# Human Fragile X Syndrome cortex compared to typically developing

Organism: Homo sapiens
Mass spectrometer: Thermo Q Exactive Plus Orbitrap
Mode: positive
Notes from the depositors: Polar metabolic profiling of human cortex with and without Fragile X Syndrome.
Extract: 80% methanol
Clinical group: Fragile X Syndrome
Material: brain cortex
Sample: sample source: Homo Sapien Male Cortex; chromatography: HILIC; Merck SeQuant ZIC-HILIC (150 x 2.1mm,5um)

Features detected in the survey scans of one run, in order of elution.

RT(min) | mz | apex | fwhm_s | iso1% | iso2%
7.76 | 311.091 | 1.9e5 | 22 | - | -
7.76 | 157.097 | 1.3e5 | 20 | - | -
7.76 | 178.035 | 9.0e4 | 52 | - | -
7.76 | 99.044 | 7.4e4 | 9 | - | -
7.78 | 258.070 | 6.0e5 | 10 | - | -
7.78 | 221.018 | 3.0e5 | 19 | - | -
7.78 | 287.060 | 2.2e5 | 16 | - | -
7.78 | 121.029 | 1.9e5 | 9 | - | -
7.78 | 569.219 | 1.6e5 | 6 | - | -
7.81 | 332.095 | 4.4e5 | 17 | - | -
7.81 | 256.095 | 3.0e5 | 19 | - | -
7.81 | 248.143 | 2.4e5 | 14 | - | -
7.83 | 251.123 | 3.0e5 | 10 | - | -
7.83 | 526.198 | 2.2e5 | 11 | - | -
7.85 | 269.095 | 6.0e5 | 16 | - | -
7.88 | 240.100 | 3.9e5 | 13 | - | -
7.88 | 275.095 | 3.2e5 | 17 | - | -
7.88 | 768.122 | 1.9e5 | 17 | - | -
7.88 | 100.564 | 1.3e5 | 6 | - | -
7.90 | 132.089 | 5.7e5 | 7 | - | -
7.90 | 106.087 | 3.9e5 | 19 | - | -
7.90 | 71.073 | 1.8e5 | 7 | - | -
7.93 | 469.197 | 3.3e5 | 14 | - | -
7.93 | 93.045 | 1.8e5 | 11 | - | -
8.00 | 257.977 | 4.7e5 | 14 | - | -
8.00 | 212.118 | 2.1e5 | 30 | - | -
8.02 | 523.198 | 6.3e5 | 9 | - | -
8.02 | 136.062 | 4.9e5 | 13 | - | -
8.02 | 332.561 | 4.7e5 | 27 | - | -
8.02 | 75.100 | 2.6e5 | 127 | - | -
8.07 | 233.113 | 5.5e5 | 18 | - | -
8.09 | 249.155 | 5.1e5 | 31 | - | -
8.16 | 72.056 | 5.0e5 | 28 | - | -
8.16 | 87.079 | 4.5e5 | 27 | - | -
8.16 | 520.249 | 3.8e5 | 7 | - | -
8.16 | 91.053 | 2.7e5 | 13 | - | -
8.21 | 525.284 | 6.2e5 | 9 | - | -
8.21 | 264.143 | 4.9e5 | 18 | - | -
8.28 | 212.118 | 4.9e5 | 74 | - | -
8.30 | 132.051 | 5.9e5 | 18 | - | -
